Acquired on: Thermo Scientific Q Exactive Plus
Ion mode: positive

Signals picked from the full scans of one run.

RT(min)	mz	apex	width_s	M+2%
6.20	437.236	1.2e6	3	-
6.20	279.170	8.8e5	4	-
6.20	356.228	5.8e5	4	-
6.20	418.042	5.4e5	4	-
6.22	419.004	8.1e5	4	90
6.22	223.097	5.7e5	4	-
6.24	118.086	2.4e6	142	-
6.30	460.239	6.0e5	16	-
6.32	193.086	1.8e6	4	-
6.32	133.065	1.4e6	4	-
6.32	429.233	1.3e6	4	-
6.32	474.291	9.2e5	8	-
6.32	175.076	5.0e5	4	-
6.33	323.160	5.1e5	4	-
6.36	342.176	2.6e6	4	-
6.36	458.940	6.3e5	4	49
6.39	184.097	8.8e5	9	-
6.39	192.066	8.4e5	4	-
6.39	146.060	5.2e5	5	-
6.40	232.155	1.7e6	4	-
6.44	536.327	9.7e5	8	6
6.45	402.270	3.0e6	5	3
6.45	385.243	5.2e5	6	-
6.46	361.246	1.7e6	3	-
6.46	126.091	8.0e5	6	-
6.46	358.243	6.9e5	5	-
6.48	504.337	2.1e6	6	5
6.49	113.964	1.2e6	30	-
6.49	328.233	7.1e5	11	-
6.49	481.262	6.6e5	4	-
6.49	312.202	6.1e5	4	-
6.49	455.248	5.9e5	4	-
6.49	355.196	5.6e5	4	-
6.49	209.117	5.1e5	8	-
6.51	372.223	3.7e6	4	-
6.51	360.213	9.0e5	4	-
6.54	368.254	3.8e6	4	-
6.54	174.113	1.0e6	4	-
6.55	324.111	2.4e6	4	29
6.55	227.128	1.1e6	4	-
